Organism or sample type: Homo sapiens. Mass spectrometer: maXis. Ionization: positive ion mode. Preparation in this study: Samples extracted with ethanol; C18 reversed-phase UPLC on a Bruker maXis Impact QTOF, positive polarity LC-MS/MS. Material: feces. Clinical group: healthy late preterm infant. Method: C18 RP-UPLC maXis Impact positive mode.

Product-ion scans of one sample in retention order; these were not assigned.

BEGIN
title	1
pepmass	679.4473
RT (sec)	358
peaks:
184.0720 | 11
211.0893 | 34
333.1991 | 39
334.2022 | 13
335.2133 | 102
336.2137 | 23
337.0994 | 312
337.2322 | 35
338.1018 | 61
363.1166 | 11
363.2097 | 12
365.1303 | 493
365.1865 | 43
365.2253 | 44
366.1340 | 114
366.1870 | 16
366.2281 | 13
367.1395 | 25
367.2036 | 383
368.2082 | 76
369.1737 | 17
381.1238 | 15
491.2134 | 21
492.2192 | 14
676.4283 | 27
677.3407 | 16
677.4322 | 164
679.4505 | 999
END

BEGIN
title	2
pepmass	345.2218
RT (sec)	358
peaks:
81.0688 | 79
91.0534 | 133
93.0667 | 81
95.0845 | 330
97.0998 | 88
105.0324 | 999
105.0658 | 51
106.0361 | 61
107.0844 | 116
109.0995 | 248
119.0833 | 240
123.0793 | 163
125.0918 | 80
136.9190 | 72
137.0936 | 619
147.0774 | 109
154.9307 | 130
155.1060 | 145
163.0723 | 897
164.0741 | 129
165.0873 | 144
172.9392 | 146
183.0949 | 61
189.1081 | 106
190.9504 | 322
201.1104 | 107
245.0678 | 57
341.1248 | 50
END

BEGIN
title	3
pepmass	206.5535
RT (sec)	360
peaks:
77.0373 | 173
95.0476 | 245
105.0328 | 999
116.9992 | 86
150.9826 | 83
160.9891 | 239
168.9934 | 63
178.9993 | 467
179.1044 | 58
180.0019 | 61
197.0091 | 819
198.0120 | 63
END

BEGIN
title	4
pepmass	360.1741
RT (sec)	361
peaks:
81.0695 | 75
95.0852 | 97
97.0999 | 44
105.0311 | 291
107.0820 | 53
121.0248 | 84
123.0739 | 49
133.0987 | 116
137.0934 | 48
149.0572 | 999
159.1136 | 88
163.0703 | 136
179.0690 | 48
201.1407 | 72
358.2795 | 61
END

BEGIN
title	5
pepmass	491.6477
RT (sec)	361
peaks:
105.0317 | 367
106.0352 | 31
149.0570 | 602
150.0605 | 63
178.9983 | 33
197.0085 | 60
215.0186 | 101
267.0495 | 62
273.0724 | 26
285.0593 | 89
334.0907 | 999
335.0934 | 123
336.0873 | 23
345.0586 | 34
371.0743 | 123
372.0774 | 24
389.0846 | 95
390.0876 | 21
475.0988 | 280
476.1024 | 78
END

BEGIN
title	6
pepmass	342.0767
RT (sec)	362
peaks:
77.0387 | 31
95.0483 | 69
105.0319 | 999
106.0357 | 90
107.0837 | 27
109.0996 | 35
133.0982 | 51
149.0571 | 585
150.0600 | 67
150.9814 | 207
151.1086 | 31
163.0720 | 138
164.0736 | 24
168.9911 | 89
176.9968 | 47
194.9701 | 48
195.0070 | 93
212.9806 | 157
220.9850 | 38
230.9900 | 64
238.9955 | 147
257.0042 | 30
265.0082 | 47
267.0079 | 25
283.0208 | 213
284.0232 | 22
285.0175 | 23
END

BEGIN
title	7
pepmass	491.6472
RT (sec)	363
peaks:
105.0317 | 388
106.0352 | 36
149.0568 | 605
150.0601 | 71
178.9983 | 40
197.0080 | 60
215.0185 | 103
267.0488 | 58
273.0724 | 27
285.0591 | 94
334.0903 | 999
335.0927 | 121
336.0879 | 25
345.0583 | 36
371.0730 | 120
372.0761 | 23
389.0832 | 92
475.0979 | 286
476.1014 | 82
END

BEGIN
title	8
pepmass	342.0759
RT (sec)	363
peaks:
77.0382 | 39
81.0697 | 20
95.0474 | 56
105.0317 | 999
105.0674 | 26
106.0344 | 59
109.0977 | 39
123.0777 | 30
133.0987 | 31
149.0567 | 650
150.0604 | 50
150.9812 | 176
151.0726 | 28
151.1079 | 37
163.0723 | 168
168.9911 | 79
176.9971 | 37
194.9689 | 27
195.0051 | 89
212.9797 | 148
220.9848 | 42
230.9911 | 52
238.9953 | 152
257.0059 | 32
265.0085 | 42
283.0203 | 203
284.0229 | 33
285.0221 | 24
END

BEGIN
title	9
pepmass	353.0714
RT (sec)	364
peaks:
91.0534 | 48
95.0497 | 92
95.0822 | 71
105.0318 | 999
119.0023 | 46
121.1022 | 42
125.0575 | 41
133.0982 | 46
149.0564 | 731
150.0594 | 90
160.9893 | 98
163.0230 | 81
165.0883 | 43
178.9980 | 175
181.0355 | 96
189.1212 | 42
197.0095 | 339
209.1497 | 257
215.0176 | 632
229.9853 | 64
233.0263 | 46
249.0419 | 53
267.0483 | 164
285.0569 | 205
291.2289 | 73
311.0727 | 217
319.2202 | 67
351.2002 | 76
END

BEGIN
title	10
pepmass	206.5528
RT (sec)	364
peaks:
56.9644 | 48
77.0377 | 149
95.0478 | 272
105.0323 | 999
106.0402 | 52
116.9994 | 57
150.9797 | 76
160.9879 | 222
168.9907 | 64
178.9977 | 480
197.0072 | 659
END

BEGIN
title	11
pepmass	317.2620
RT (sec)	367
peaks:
95.0839 | 35
105.0315 | 394
106.0347 | 35
109.0987 | 25
149.0564 | 999
150.0598 | 106
END

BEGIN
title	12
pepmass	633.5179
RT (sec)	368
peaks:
95.0842 | 113
97.1001 | 148
109.0982 | 139
111.1144 | 152
127.1084 | 104
133.0988 | 96
137.0932 | 90
137.1298 | 93
141.1249 | 115
149.0565 | 999
150.0600 | 101
151.1082 | 112
155.1041 | 90
155.1397 | 143
165.1232 | 109
173.1138 | 90
179.1390 | 109
245.2201 | 358
263.2315 | 480
264.2357 | 98
279.2267 | 350
281.2414 | 839
282.2475 | 189
299.2520 | 735
300.2533 | 129
321.1958 | 94
337.0966 | 383
631.3915 | 95
END

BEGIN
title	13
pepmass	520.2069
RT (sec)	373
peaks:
99.0422 | 32
105.0314 | 87
149.0562 | 999
150.0593 | 110
184.0690 | 146
193.0808 | 68
337.1205 | 49
389.2050 | 37
517.3068 | 31
517.3565 | 27
END

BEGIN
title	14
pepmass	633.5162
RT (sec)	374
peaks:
83.0843 | 63
95.0841 | 81
97.0991 | 97
109.0989 | 69
111.1142 | 84
123.1142 | 82
125.1283 | 61
135.1138 | 60
141.1240 | 170
149.0562 | 82
151.1084 | 64
155.1034 | 70
155.1393 | 209
165.1227 | 71
173.1132 | 64
179.1387 | 75
189.1080 | 67
245.2209 | 254
253.2465 | 158
263.2309 | 331
264.2339 | 70
279.2256 | 321
280.2282 | 62
281.2410 | 694
282.2437 | 131
297.2355 | 109
299.2512 | 999
300.2550 | 191
END

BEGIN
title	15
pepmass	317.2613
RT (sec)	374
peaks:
81.0689 | 78
83.0844 | 41
93.0687 | 27
95.0837 | 108
97.0989 | 46
105.0313 | 367
106.0348 | 27
107.0838 | 43
109.0991 | 90
119.0822 | 38
121.0985 | 32
123.1140 | 45
125.0927 | 23
133.0985 | 46
135.1136 | 38
137.1290 | 24
141.1230 | 27
147.1134 | 44
149.0562 | 999
149.1292 | 26
150.0592 | 97
151.1073 | 21
155.1393 | 45
161.1298 | 30
END

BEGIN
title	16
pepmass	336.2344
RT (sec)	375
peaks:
95.0843 | 386
105.0304 | 999
106.0348 | 201
107.0825 | 194
109.0988 | 352
119.0814 | 185
123.1157 | 410
133.0986 | 220
141.1235 | 163
149.0562 | 897
150.0582 | 404
151.0652 | 201
173.0420 | 173
195.0969 | 178
197.0085 | 605
213.0742 | 262
215.0174 | 610
229.0697 | 538
231.0862 | 366
233.0633 | 180
243.0839 | 254
247.0788 | 667
261.0949 | 917
267.0443 | 191
285.0601 | 391
319.1939 | 173
325.1995 | 247
334.2028 | 206
END

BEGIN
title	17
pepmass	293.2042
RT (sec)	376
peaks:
81.0324 | 117
81.0678 | 114
91.0530 | 88
93.0677 | 137
95.0475 | 535
95.0836 | 101
96.0498 | 63
105.0668 | 74
107.0467 | 85
107.0830 | 85
109.0618 | 99
109.0990 | 72
119.0822 | 89
121.0623 | 69
131.0826 | 93
135.1155 | 61
147.1155 | 59
149.0925 | 167
151.1074 | 999
152.1109 | 68
163.1072 | 139
165.1250 | 144
177.1228 | 74
179.1391 | 231
195.1313 | 102
247.2001 | 139
275.1928 | 59
293.2039 | 613
END

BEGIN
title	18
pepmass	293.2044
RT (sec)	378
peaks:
79.0533 | 124
81.0672 | 139
91.0515 | 149
93.0682 | 209
95.0467 | 949
95.0849 | 206
105.0675 | 228
107.0474 | 230
107.0840 | 133
109.0998 | 117
121.0615 | 119
121.0989 | 228
131.0816 | 162
133.0999 | 114
135.0773 | 201
135.1155 | 149
145.0985 | 172
147.0795 | 118
149.0928 | 442
151.1084 | 999
152.1113 | 169
159.1136 | 114
163.1084 | 314
165.1217 | 132
179.1378 | 146
209.1143 | 208
247.2001 | 117
293.2038 | 719
END

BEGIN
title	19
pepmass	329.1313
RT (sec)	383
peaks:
91.0525 | 46
105.0316 | 264
119.0470 | 400
120.0509 | 34
149.0561 | 999
150.0607 | 35
163.0719 | 547
164.0751 | 44
END

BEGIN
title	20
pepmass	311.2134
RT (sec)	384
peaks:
95.0821 | 33
105.0315 | 163
105.0662 | 23
107.0820 | 30
109.0620 | 27
123.0411 | 109
135.1138 | 24
145.0972 | 23
147.0766 | 20
147.1121 | 26
149.0563 | 373
179.1030 | 55
180.1075 | 24
193.1176 | 999
194.1211 | 149
247.1990 | 38
END

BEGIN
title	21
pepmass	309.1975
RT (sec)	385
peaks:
81.0327 | 48
93.0697 | 26
95.0839 | 33
105.0670 | 24
107.0830 | 48
109.0990 | 36
111.0407 | 22
119.0814 | 21
123.0409 | 136
133.0981 | 42
135.0767 | 28
165.0863 | 34
178.1184 | 32
179.1006 | 67
193.1177 | 999
194.1210 | 150
END

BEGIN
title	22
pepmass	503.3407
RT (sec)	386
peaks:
97.0997 | 28
98.1038 | 25
99.0808 | 25
109.0929 | 29
119.0819 | 33
121.1007 | 36
125.0939 | 37
149.0556 | 55
159.1131 | 53
175.1050 | 24
189.1059 | 34
215.1410 | 26
229.1518 | 76
233.1468 | 60
279.2235 | 52
295.2154 | 29
333.1872 | 32
345.2003 | 40
437.2959 | 24
465.2881 | 28
483.2962 | 134
484.2921 | 41
485.2991 | 24
485.3246 | 35
486.3170 | 27
487.2896 | 32
501.3210 | 361
503.3423 | 999
END

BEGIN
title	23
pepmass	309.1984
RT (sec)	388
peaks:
93.0680 | 23
95.0836 | 22
97.0977 | 27
105.0308 | 42
107.0821 | 33
109.0257 | 40
109.0983 | 32
123.0403 | 79
125.0938 | 21
149.0544 | 40
151.1087 | 48
165.0866 | 999
165.1218 | 25
166.0897 | 92
179.1021 | 466
179.1372 | 29
180.1048 | 62
181.1181 | 20
193.1174 | 165
245.1846 | 23
247.2003 | 21
263.1909 | 57
291.1856 | 36
END

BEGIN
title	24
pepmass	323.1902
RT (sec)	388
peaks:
109.0018 | 106
136.9962 | 999
137.9993 | 38
155.0067 | 118
211.0678 | 30
END

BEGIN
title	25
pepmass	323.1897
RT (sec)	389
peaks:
109.0020 | 104
136.9962 | 999
137.9980 | 24
155.0064 | 142
211.0671 | 42
END

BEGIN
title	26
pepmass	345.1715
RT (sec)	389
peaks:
105.0312 | 988
106.0330 | 65
145.1003 | 51
163.0710 | 999
164.0746 | 79
233.0508 | 67
289.1094 | 238
345.1724 | 469
END

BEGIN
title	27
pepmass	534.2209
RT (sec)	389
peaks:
105.0301 | 83
113.0571 | 28
149.0556 | 999
150.0597 | 142
193.0805 | 82
351.1344 | 30
531.3522 | 73
532.3559 | 34
END

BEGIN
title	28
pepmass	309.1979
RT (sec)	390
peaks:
93.0667 | 70
95.0473 | 151
95.0838 | 93
105.0300 | 60
109.0992 | 101
123.0411 | 107
125.0920 | 58
131.0824 | 71
135.0774 | 119
135.1115 | 77
149.0585 | 51
149.0914 | 156
151.0743 | 66
163.0729 | 78
165.0870 | 999
166.0886 | 71
179.1013 | 553
179.1383 | 76
180.1039 | 81
192.1306 | 190
193.1164 | 125
244.2002 | 90
245.1806 | 61
247.1986 | 374
263.1951 | 70
275.1927 | 66
293.2043 | 54
307.2047 | 55
END

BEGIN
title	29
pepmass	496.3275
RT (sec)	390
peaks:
86.0946 | 38
104.1043 | 206
124.9964 | 50
184.0681 | 999
185.0711 | 69
258.1034 | 34
313.2644 | 42
478.3167 | 52
496.3271 | 209
END

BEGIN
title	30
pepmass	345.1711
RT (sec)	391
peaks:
105.0308 | 932
109.1007 | 42
147.1107 | 61
163.0710 | 999
164.0739 | 98
215.0187 | 52
233.0506 | 41
235.0268 | 54
289.1112 | 52
291.0924 | 41
345.1720 | 151
END

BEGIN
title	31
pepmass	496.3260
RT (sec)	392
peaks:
86.0947 | 60
104.1043 | 273
124.9966 | 58
184.0681 | 999
185.0713 | 64
258.1039 | 23
313.2652 | 57
478.3198 | 38
496.3275 | 153
END

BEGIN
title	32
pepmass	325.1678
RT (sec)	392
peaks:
98.9817 | 391
107.0872 | 45
109.0984 | 63
110.9809 | 305
116.9931 | 64
125.0581 | 51
128.9821 | 46
136.9961 | 172
138.9752 | 482
147.1126 | 34
156.9853 | 999
157.9904 | 55
163.0736 | 34
213.0463 | 66
215.0150 | 85
223.0747 | 54
259.0822 | 34
323.1875 | 35
END

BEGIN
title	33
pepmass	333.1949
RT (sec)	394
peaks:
95.0831 | 22
105.0305 | 332
106.0370 | 24
149.0557 | 999
150.0598 | 125
215.0176 | 35
333.1947 | 58
END

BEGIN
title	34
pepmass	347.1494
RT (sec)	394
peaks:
95.0485 | 42
105.0303 | 999
106.0336 | 375
107.0369 | 113
124.1087 | 69
136.0479 | 122
145.0982 | 32
149.0551 | 160
160.9869 | 39
163.0704 | 354
164.0743 | 333
165.0761 | 185
178.9960 | 48
197.0057 | 123
215.0170 | 197
231.0824 | 49
245.0648 | 48
247.0751 | 83
261.0920 | 30
291.0929 | 30
345.1838 | 72
347.1532 | 34
END

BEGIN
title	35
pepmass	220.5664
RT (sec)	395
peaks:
77.0358 | 68
95.0469 | 137
105.0314 | 860
106.0350 | 34
150.9801 | 145
160.9871 | 114
166.9901 | 39
168.9893 | 94
178.9956 | 312
180.0009 | 65
197.0072 | 565
198.0051 | 30
215.0162 | 999
216.0210 | 68
END

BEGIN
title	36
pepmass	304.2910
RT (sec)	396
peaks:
91.0522 | 838
92.0556 | 59
212.2313 | 999
213.2341 | 120
304.2915 | 866
END

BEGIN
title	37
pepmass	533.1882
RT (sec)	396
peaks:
105.0307 | 926
106.0340 | 80
163.0705 | 801
164.0727 | 75
178.9953 | 41
197.0047 | 66
215.0152 | 112
216.0195 | 21
301.1018 | 25
313.0872 | 26
341.0595 | 28
359.0706 | 51
362.1181 | 769
363.1209 | 117
381.0888 | 32
399.1006 | 99
400.0994 | 34
417.1119 | 23
503.0352 | 23
503.1239 | 999
504.1275 | 310
505.1295 | 65
507.1138 | 25
521.1332 | 140
522.1378 | 42
531.3456 | 144
END

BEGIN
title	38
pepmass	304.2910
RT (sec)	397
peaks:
91.0520 | 999
92.0551 | 79
212.2309 | 982
213.2344 | 125
304.2914 | 732
END

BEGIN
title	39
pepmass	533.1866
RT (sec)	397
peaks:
105.0308 | 920
106.0331 | 94
135.1146 | 42
149.0575 | 43
161.1311 | 49
163.0702 | 824
164.0723 | 100
178.9960 | 63
197.0059 | 87
215.0151 | 150
217.1173 | 63
219.0897 | 58
227.1175 | 55
261.0968 | 40
295.2214 | 40
305.1458 | 62
313.0919 | 72
362.1166 | 744
363.1211 | 55
399.0959 | 67
437.1740 | 43
503.1259 | 999
504.1251 | 250
505.1342 | 56
521.1314 | 159
522.1268 | 49
530.3235 | 62
531.3417 | 803
END

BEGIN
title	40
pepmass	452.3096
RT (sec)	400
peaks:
89.0575 | 235
101.0931 | 95
105.0297 | 41
107.0675 | 73
111.0409 | 149
145.1185 | 331
155.0661 | 999
156.0695 | 114
157.0817 | 287
163.1281 | 410
164.1317 | 57
173.0771 | 179
174.0803 | 26
199.0911 | 25
217.1011 | 180
218.1057 | 22
255.1520 | 104
261.1262 | 80
273.1641 | 25
313.1508 | 29
317.1861 | 271
318.1905 | 46
449.2368 | 25
END

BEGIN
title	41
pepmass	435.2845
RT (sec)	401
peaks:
83.0482 | 37
89.0574 | 185
101.0932 | 56
102.0966 | 23
105.0314 | 27
107.0816 | 25
111.0410 | 143
113.0553 | 52
127.0713 | 63
133.0826 | 40
139.0715 | 56
145.1159 | 102
155.0661 | 999
156.0703 | 121
157.0812 | 218
158.0894 | 35
163.1287 | 182
164.1297 | 28
173.0751 | 159
217.0999 | 68
227.1978 | 44
255.1514 | 40
261.1260 | 28
262.1278 | 26
317.1865 | 147
318.1928 | 36
433.2418 | 42
433.2893 | 26
END

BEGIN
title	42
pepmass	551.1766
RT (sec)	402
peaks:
105.0307 | 127
149.0554 | 999
150.0584 | 110
163.0711 | 28
193.0798 | 61
548.3662 | 21
END

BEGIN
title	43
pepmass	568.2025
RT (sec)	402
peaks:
105.0309 | 76
149.0555 | 999
150.0590 | 103
193.0802 | 108
199.1750 | 37
227.1690 | 89
233.0717 | 35
340.2511 | 54
381.0841 | 29
END

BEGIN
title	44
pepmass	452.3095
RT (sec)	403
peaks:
81.0674 | 105
89.0562 | 172
105.0312 | 224
107.0676 | 118
107.0817 | 90
111.0409 | 114
133.0848 | 105
135.1135 | 84
145.1193 | 336
147.1144 | 80
149.0564 | 116
155.0661 | 999
156.0694 | 87
157.0810 | 337
163.0729 | 87
163.1292 | 267
164.0759 | 81
173.0765 | 98
201.1546 | 82
217.1003 | 175
255.1484 | 136
317.1830 | 332
320.6969 | 73
331.1459 | 148
421.1735 | 107
430.1875 | 123
435.2988 | 93
449.2758 | 134
END

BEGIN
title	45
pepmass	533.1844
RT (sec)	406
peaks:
105.0302 | 975
106.0335 | 82
149.0548 | 75
163.0699 | 999
164.0730 | 134
178.9954 | 51
197.0053 | 95
209.0578 | 37
215.0155 | 159
240.0831 | 37
295.0768 | 33
301.0999 | 245
313.0859 | 36
319.0373 | 31
341.0576 | 40
359.0685 | 42
362.1161 | 677
363.1192 | 89
381.0891 | 145
382.0925 | 33
399.0983 | 517
400.1019 | 132
503.1217 | 739
504.1257 | 245
505.1281 | 47
521.1317 | 276
522.1352 | 103
531.3408 | 27
END

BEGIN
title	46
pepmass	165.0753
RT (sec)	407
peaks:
77.0371 | 204
78.0406 | 23
95.0463 | 300
96.0494 | 31
105.0316 | 999
106.0351 | 137
END

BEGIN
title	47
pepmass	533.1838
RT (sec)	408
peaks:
99.0770 | 31
105.0301 | 814
106.0334 | 68
149.0549 | 108
163.0699 | 999
164.0733 | 126
178.9966 | 47
197.0054 | 80
209.0573 | 43
215.0157 | 131
240.0828 | 35
249.0878 | 37
261.0701 | 50
295.0754 | 43
301.0994 | 296
313.0862 | 32
319.0387 | 96
362.1159 | 755
363.1186 | 97
381.0897 | 140
382.0925 | 30
399.0981 | 526
400.1017 | 128
503.1218 | 824
504.1252 | 256
505.1257 | 47
521.1309 | 251
522.1339 | 86
END

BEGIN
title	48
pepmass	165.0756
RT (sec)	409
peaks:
77.0369 | 246
95.0462 | 350
96.0498 | 43
105.0318 | 999
106.0349 | 132
END

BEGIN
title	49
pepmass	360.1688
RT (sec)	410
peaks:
105.0301 | 954
106.0335 | 71
163.0699 | 999
164.0735 | 105
178.9957 | 27
197.0054 | 53
215.0153 | 83
END

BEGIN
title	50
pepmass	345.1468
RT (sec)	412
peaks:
105.0298 | 999
106.0331 | 76
163.0694 | 947
164.0725 | 110
END

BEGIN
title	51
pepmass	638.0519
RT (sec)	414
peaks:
89.0585 | 67
102.0666 | 22
121.0623 | 58
124.0788 | 20
133.0833 | 140
144.0739 | 40
165.0891 | 22
166.0878 | 37
177.1090 | 78
188.1001 | 22
247.2004 | 56
291.2258 | 54
319.1873 | 170
320.1904 | 35
337.0970 | 46
337.1983 | 999
338.2020 | 193
339.2017 | 22
341.1919 | 23
355.2090 | 375
356.2120 | 97
373.2190 | 114
374.2225 | 30
407.1927 | 33
451.2226 | 36
495.2463 | 31
635.4176 | 35
636.3558 | 24
END
